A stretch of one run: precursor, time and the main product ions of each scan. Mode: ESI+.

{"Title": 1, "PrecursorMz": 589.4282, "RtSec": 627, "ms2": [[589.422,1000],[517.656,101],[516.109,103],[515.006,97],[501.844,110],[494.090,97],[454.191,94],[448.803,114],[446.744,101],[433.915,119],[424.506,137],[420.367,110],[418.337,128],[416.288,97],[411.203,97],[410.074,130],[406.957,97],[390.757,101],[371.909,117],[365.044,112],[354.302,96],[352.253,94],[339.843,112],[338.829,96],[334.202,105],[316.081,92],[313.951,101],[309.093,103],[297.005,94],[288.963,119],[283.977,96],[280.914,108],[245.086,116],[219.138,97],[154.946,107],[102.070,134]]}

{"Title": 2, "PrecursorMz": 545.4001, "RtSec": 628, "ms2": [[545.401,1000],[541.823,79],[526.282,115],[494.033,73],[468.249,89],[466.915,74],[464.029,82],[455.962,99],[434.928,77],[423.191,92],[407.314,96],[405.061,88],[403.895,93],[398.319,89],[379.191,88],[378.238,75],[364.943,78],[359.401,95],[358.929,71],[355.795,93],[354.025,84],[330.396,78],[326.965,70],[318.883,75],[299.921,81],[297.853,78],[293.078,74],[278.953,78],[276.181,79],[273.008,85],[270.852,86],[257.976,96],[198.947,74],[177.034,77],[162.949,77],[136.939,73]]}

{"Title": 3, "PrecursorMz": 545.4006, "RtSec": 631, "ms2": [[545.401,1000],[538.474,80],[525.114,69],[501.992,74],[497.410,78],[492.203,80],[486.954,78],[477.171,69],[474.432,72],[474.358,73],[474.280,86],[465.046,89],[459.257,85],[440.273,80],[440.045,93],[426.867,72],[417.292,77],[416.361,72],[403.192,101],[403.012,76],[401.758,72],[400.786,76],[382.391,69],[381.193,77],[366.098,69],[361.940,97],[341.309,99],[321.022,89],[295.981,96],[277.074,97],[262.819,73],[258.843,93],[232.882,84],[220.011,97],[171.881,78],[102.054,85]]}

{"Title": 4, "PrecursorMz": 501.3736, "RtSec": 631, "ms2": [[501.373,1000],[493.189,59],[463.121,74],[438.113,59],[424.917,59],[419.176,60],[418.345,78],[396.839,63],[395.128,59],[391.804,67],[382.442,62],[380.964,67],[375.048,68],[374.454,57],[362.899,62],[358.891,88],[348.839,57],[337.192,59],[331.218,59],[329.861,60],[323.218,62],[320.976,68],[300.856,60],[296.186,59],[287.011,64],[270.943,67],[268.134,62],[251.976,92],[234.888,63],[228.971,76],[192.082,64],[191.036,68],[184.069,72],[147.030,57],[135.003,70],[105.069,57]]}

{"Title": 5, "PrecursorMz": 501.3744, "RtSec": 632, "ms2": [[501.376,1000],[473.833,83],[457.237,80],[454.539,74],[445.336,74],[431.109,85],[424.223,112],[420.330,91],[403.735,90],[398.057,107],[397.180,95],[371.184,75],[357.155,94],[349.356,75],[348.063,74],[346.883,80],[345.888,83],[345.058,73],[343.186,90],[341.242,83],[340.015,77],[339.157,75],[337.887,84],[328.919,77],[326.878,83],[308.879,77],[286.940,78],[263.949,94],[214.960,84],[203.055,77],[202.925,81],[170.208,88],[164.929,114],[161.998,88],[142.001,88],[136.916,78]]}

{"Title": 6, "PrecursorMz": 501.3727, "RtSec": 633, "ms2": [[501.377,1000],[482.227,67],[479.425,69],[453.822,68],[449.019,72],[436.498,75],[428.378,83],[416.174,64],[402.900,82],[391.371,72],[386.977,98],[384.199,72],[378.935,115],[359.046,69],[352.073,64],[347.187,82],[345.890,76],[344.005,75],[343.876,64],[341.378,73],[337.835,64],[337.003,75],[322.092,77],[321.093,65],[319.996,75],[309.951,64],[286.950,79],[286.094,65],[257.008,73],[255.870,68],[250.934,69],[239.898,63],[209.962,69],[204.926,76],[170.985,64],[159.885,72]]}

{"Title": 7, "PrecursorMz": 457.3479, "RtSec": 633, "ms2": [[457.348,1000],[411.300,120],[409.756,116],[396.395,131],[396.018,102],[387.388,105],[386.872,120],[383.918,109],[373.100,118],[372.266,109],[372.032,116],[365.379,133],[358.085,102],[353.995,113],[343.367,107],[339.216,128],[327.681,113],[315.939,115],[314.307,111],[311.716,113],[308.942,109],[307.060,104],[295.006,116],[292.948,150],[274.885,100],[274.031,100],[273.775,105],[272.830,107],[271.894,104],[244.940,107],[241.933,105],[238.931,118],[229.897,118],[190.098,104],[149.062,118],[132.992,111]]}

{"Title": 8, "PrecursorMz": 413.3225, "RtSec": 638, "ms2": [[413.320,1000],[406.415,83],[397.846,74],[377.329,73],[376.317,125],[374.420,78],[367.264,83],[360.707,114],[352.372,74],[341.058,74],[340.216,99],[339.227,117],[337.202,139],[331.222,75],[313.197,88],[301.982,73],[296.197,71],[293.176,73],[292.294,75],[270.914,86],[265.919,69],[263.878,82],[261.852,74],[258.052,77],[235.013,69],[233.946,86],[225.040,80],[211.201,69],[204.075,75],[203.810,84],[184.069,74],[180.955,73],[163.010,75],[162.945,73],[141.002,93],[131.021,70]]}

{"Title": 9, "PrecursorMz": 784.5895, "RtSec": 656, "ms2": [[782.578,80],[774.134,74],[723.504,84],[692.490,76],[658.933,82],[655.718,78],[650.921,84],[648.425,74],[639.270,85],[637.686,74],[631.044,87],[599.505,103],[597.608,88],[592.878,77],[590.397,76],[587.275,89],[585.863,88],[573.739,82],[572.067,74],[533.714,93],[513.395,91],[503.969,89],[496.771,82],[492.367,80],[477.540,87],[474.176,98],[392.916,89],[356.159,76],[290.925,80],[229.113,74],[217.081,81],[185.102,102],[185.077,84],[184.074,1000],[146.980,168],[120.077,92]]}

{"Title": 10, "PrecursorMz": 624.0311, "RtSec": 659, "ms2": [[624.036,40],[622.029,1000],[558.017,49],[540.009,134],[477.988,37],[475.994,41],[457.979,21],[455.989,39],[415.975,27],[413.974,27],[393.973,24],[353.959,24],[331.948,23]]}

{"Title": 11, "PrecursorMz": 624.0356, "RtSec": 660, "ms2": [[624.027,39],[622.029,1000],[558.016,67],[541.007,30],[540.006,138],[477.994,84],[475.992,34],[457.977,38],[455.990,33],[415.971,30],[413.978,27],[393.969,36],[353.960,20],[331.953,22],[289.944,23]]}

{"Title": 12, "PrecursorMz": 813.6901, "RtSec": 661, "ms2": [[811.538,79],[810.579,105],[804.506,77],[770.545,81],[727.906,87],[647.094,76],[634.739,94],[633.567,77],[632.551,79],[628.522,76],[609.366,93],[608.777,76],[605.364,81],[599.083,91],[586.003,124],[582.309,83],[580.083,128],[550.189,107],[544.039,74],[499.156,79],[485.888,86],[484.249,114],[475.194,84],[468.921,84],[388.204,94],[360.677,111],[339.282,87],[312.243,77],[285.149,76],[226.910,87],[197.132,74],[186.076,77],[185.075,145],[184.073,1000],[142.051,86],[99.076,84]]}

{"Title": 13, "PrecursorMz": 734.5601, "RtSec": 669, "ms2": [[692.903,108],[683.282,112],[645.013,91],[644.005,103],[603.898,92],[602.219,98],[571.105,117],[561.128,123],[556.677,115],[556.245,89],[554.538,99],[553.709,96],[534.849,105],[526.880,140],[515.869,112],[509.479,110],[504.295,99],[496.265,130],[471.039,87],[437.804,99],[417.165,92],[399.161,89],[388.855,112],[352.970,91],[349.933,123],[329.037,115],[312.894,91],[312.190,94],[287.247,99],[262.190,87],[201.010,87],[185.079,231],[184.073,1000],[149.147,94],[125.003,98],[115.036,94]]}

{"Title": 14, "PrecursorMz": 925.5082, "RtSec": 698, "ms2": [[925.516,342],[923.024,254],[834.494,139],[810.987,160],[762.148,144],[759.403,177],[718.571,150],[705.391,139],[657.742,158],[655.677,166],[622.270,177],[621.301,139],[601.296,139],[591.769,166],[560.657,136],[465.238,177],[464.119,168],[457.207,150],[416.962,166],[415.127,144],[413.333,190],[405.060,158],[361.289,182],[344.193,150],[343.190,150],[341.304,158],[338.275,310],[337.275,1000],[316.987,150],[298.998,219],[280.979,214],[209.089,158],[185.172,136],[184.999,163],[151.142,142],[129.085,190]]}

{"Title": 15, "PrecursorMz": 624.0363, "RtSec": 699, "ms2": [[624.033,39],[622.029,1000],[559.022,23],[558.016,42],[540.009,105],[477.988,48],[475.994,25],[457.978,27],[455.989,28],[413.980,25],[393.969,23],[331.954,31]]}

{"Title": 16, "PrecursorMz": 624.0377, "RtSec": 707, "ms2": [[624.035,45],[622.029,1000],[558.019,61],[540.006,111],[477.990,62],[475.992,28],[455.985,26],[415.972,26],[413.975,30],[393.968,68],[351.961,21]]}

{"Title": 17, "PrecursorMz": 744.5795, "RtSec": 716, "ms2": [[744.590,116],[734.590,94],[731.745,91],[614.950,92],[609.233,106],[564.750,111],[553.124,89],[548.822,84],[542.249,76],[539.911,89],[528.590,92],[520.881,84],[520.164,74],[509.772,109],[504.322,135],[499.769,92],[478.857,83],[423.982,109],[413.961,120],[406.913,84],[387.906,83],[360.877,76],[357.088,114],[304.936,101],[301.284,84],[288.929,86],[230.154,83],[199.996,114],[190.061,89],[185.078,165],[184.072,1000],[150.988,132],[132.103,114],[129.069,107],[124.996,76],[98.985,91]]}

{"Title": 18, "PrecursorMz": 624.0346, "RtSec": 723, "ms2": [[624.037,53],[622.030,1000],[558.019,48],[540.006,176],[478.993,21],[477.991,75],[475.999,62],[415.966,24],[413.980,56],[393.974,35],[351.963,24],[331.949,30],[290.929,25],[269.937,28],[247.939,23]]}

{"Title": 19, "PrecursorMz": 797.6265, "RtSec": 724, "ms2": [[660.437,84],[640.201,74],[628.123,89],[626.174,71],[624.433,92],[612.928,87],[608.855,77],[607.334,89],[587.425,78],[561.393,112],[538.511,91],[537.509,78],[535.877,81],[501.667,81],[487.719,97],[487.051,75],[469.658,89],[465.273,81],[464.196,89],[459.893,78],[458.997,95],[456.043,75],[442.255,87],[426.929,77],[412.888,75],[402.936,92],[331.026,74],[313.271,83],[287.011,81],[283.140,87],[185.084,167],[184.074,1000],[173.134,91],[150.985,84],[138.068,121],[118.980,77]]}

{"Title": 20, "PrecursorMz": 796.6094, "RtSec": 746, "ms2": [[796.617,247],[794.600,62],[735.541,71],[709.096,72],[676.873,60],[667.477,53],[655.576,55],[653.539,51],[619.603,56],[593.785,53],[565.129,58],[538.506,62],[528.362,57],[515.612,64],[485.822,67],[481.367,51],[481.188,56],[452.331,53],[422.983,66],[388.781,57],[368.994,56],[367.196,60],[340.254,62],[319.192,70],[314.177,65],[261.234,51],[258.117,64],[230.126,85],[204.089,61],[197.081,57],[197.001,60],[185.079,93],[184.074,1000],[175.116,51],[164.005,123],[124.996,69]]}

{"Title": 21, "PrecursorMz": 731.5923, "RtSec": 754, "ms2": [[729.463,81],[728.485,70],[669.488,70],[634.528,59],[591.555,65],[546.744,83],[536.471,61],[525.862,72],[494.333,70],[478.323,65],[433.728,59],[413.203,62],[386.895,59],[364.250,72],[354.186,61],[340.285,68],[339.298,137],[339.287,89],[305.987,65],[296.875,65],[295.190,64],[289.132,59],[272.075,61],[267.277,82],[265.257,78],[235.245,66],[206.195,75],[186.102,76],[185.079,88],[184.074,1000],[140.117,71],[124.997,191],[123.118,68],[111.081,66],[109.100,75],[98.985,76]]}

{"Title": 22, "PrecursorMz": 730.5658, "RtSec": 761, "ms2": [[728.998,111],[591.569,115],[589.547,78],[561.072,78],[547.918,81],[547.075,68],[543.492,83],[538.617,78],[528.444,85],[496.904,67],[478.350,82],[470.698,74],[390.293,70],[388.828,68],[367.318,89],[340.291,120],[339.289,218],[305.284,65],[280.284,90],[275.282,67],[262.922,81],[247.238,65],[239.236,95],[195.223,89],[186.078,76],[185.076,74],[184.073,1000],[155.008,70],[137.135,88],[135.119,78],[124.998,83],[121.097,65],[109.099,78],[98.983,120],[97.109,72],[95.082,74]]}

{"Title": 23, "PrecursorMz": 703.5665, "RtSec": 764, "ms2": [[703.558,55],[685.563,52],[609.479,51],[578.956,55],[563.535,59],[562.511,55],[546.995,63],[539.060,58],[529.359,50],[511.818,51],[452.797,55],[439.968,56],[429.012,60],[416.877,57],[413.446,50],[362.933,52],[350.920,62],[341.303,64],[339.289,120],[332.857,52],[296.898,76],[284.071,78],[268.815,60],[243.931,65],[205.211,87],[195.006,63],[186.075,69],[185.076,65],[184.103,64],[184.074,1000],[155.003,50],[137.130,55],[137.025,60],[136.120,51],[98.989,76],[95.084,70]]}

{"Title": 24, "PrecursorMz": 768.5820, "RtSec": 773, "ms2": [[768.578,155],[738.056,50],[729.495,53],[709.514,217],[698.925,53],[629.590,57],[627.525,66],[626.509,50],[623.120,58],[591.561,51],[585.501,56],[563.547,80],[559.993,55],[539.698,61],[531.353,63],[494.139,53],[432.200,66],[418.817,53],[406.294,62],[405.300,50],[388.294,54],[374.882,55],[363.342,53],[359.242,51],[318.953,57],[239.251,52],[229.930,51],[194.995,50],[186.078,56],[185.110,53],[185.079,73],[184.073,1000],[146.982,52],[132.988,57],[126.019,66],[124.996,74]]}

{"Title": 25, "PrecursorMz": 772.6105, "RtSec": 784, "ms2": [[772.604,70],[770.608,110],[770.593,52],[770.578,86],[770.509,46],[769.570,32],[751.565,30],[728.462,31],[709.533,32],[698.499,30],[629.585,39],[628.529,50],[590.376,31],[587.526,44],[583.789,31],[407.849,30],[385.268,49],[339.326,38],[305.228,34],[288.287,32],[288.249,32],[278.903,35],[209.129,30],[200.150,32],[195.006,30],[186.076,39],[185.078,138],[184.073,1000],[184.047,31],[164.002,46],[125.138,40],[123.118,31],[121.117,34],[120.977,30],[108.081,37],[107.079,30]]}

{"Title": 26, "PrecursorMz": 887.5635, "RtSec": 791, "ms2": [[887.560,129],[885.541,136],[725.583,136],[629.550,614],[628.537,346],[627.529,708],[626.513,164],[625.572,129],[605.552,206],[604.525,169],[602.512,129],[599.151,125],[577.511,160],[534.270,136],[520.286,147],[505.237,162],[342.306,178],[341.301,719],[325.926,129],[315.077,123],[305.980,121],[284.078,127],[283.016,1000],[270.976,127],[264.273,134],[231.175,118],[189.158,118],[184.073,307],[179.174,125],[171.115,320],[151.146,127],[146.105,134],[135.112,125],[109.102,147],[105.072,145],[91.067,129]]}

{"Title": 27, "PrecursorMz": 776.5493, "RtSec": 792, "ms2": [[774.604,108],[774.531,91],[773.608,74],[754.442,92],[735.409,68],[602.126,74],[596.571,68],[509.295,69],[493.670,68],[445.798,84],[408.918,78],[395.840,74],[392.312,80],[391.327,88],[389.306,96],[387.283,97],[386.279,77],[385.269,108],[373.238,91],[361.266,70],[308.318,78],[202.163,72],[186.078,86],[185.081,80],[184.109,70],[184.073,1000],[167.982,66],[164.013,81],[158.965,88],[157.071,69],[149.093,82],[147.110,74],[145.097,76],[131.087,74],[105.067,74],[97.107,81]]}

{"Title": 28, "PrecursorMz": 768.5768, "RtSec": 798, "ms2": [[766.531,95],[728.464,51],[709.518,140],[632.540,59],[629.546,64],[628.542,85],[627.517,237],[626.529,74],[625.526,138],[612.593,64],[606.598,53],[606.549,51],[563.531,179],[562.525,51],[557.946,55],[520.241,51],[437.192,64],[434.317,51],[342.317,53],[341.303,70],[330.283,53],[269.867,67],[257.251,54],[226.955,63],[195.004,149],[185.083,65],[184.073,1000],[148.982,53],[146.983,138],[142.949,64],[127.962,62],[125.005,52],[123.116,58],[119.086,61],[117.073,52],[105.071,53]]}

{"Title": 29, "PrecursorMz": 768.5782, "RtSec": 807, "ms2": [[768.573,71],[766.534,43],[711.523,57],[709.523,92],[627.531,188],[612.617,41],[609.533,47],[578.511,50],[563.519,52],[543.459,44],[469.279,51],[464.866,46],[454.764,42],[444.279,44],[387.201,40],[364.212,62],[352.806,42],[345.354,41],[342.335,43],[342.310,46],[341.309,42],[337.276,51],[301.222,44],[300.936,44],[289.285,42],[265.050,46],[249.248,48],[219.138,42],[209.092,45],[195.005,44],[186.122,61],[186.075,71],[185.102,47],[185.077,65],[184.074,1000],[146.984,70]]}

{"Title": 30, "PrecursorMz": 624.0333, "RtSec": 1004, "ms2": [[624.032,30],[622.029,1000],[558.016,64],[540.005,131],[477.990,40],[475.992,39],[455.988,28],[415.976,24],[413.978,22],[393.969,23],[331.955,25]]}

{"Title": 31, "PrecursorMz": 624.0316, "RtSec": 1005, "ms2": [[624.036,40],[622.029,1000],[558.015,35],[541.006,27],[540.003,115],[477.987,64],[475.989,34],[455.984,37],[415.973,22],[413.977,40],[393.967,36],[331.949,21]]}

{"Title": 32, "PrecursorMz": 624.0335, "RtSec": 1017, "ms2": [[624.033,21],[622.028,1000],[558.013,38],[540.005,120],[477.988,44],[475.992,30],[455.987,25],[393.967,21],[331.953,23]]}

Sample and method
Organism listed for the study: Mus musculus
Mass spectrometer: maXis
Preparation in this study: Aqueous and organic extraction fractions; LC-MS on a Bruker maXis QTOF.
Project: Mouse dataset
Tags: Mouse
MassIVE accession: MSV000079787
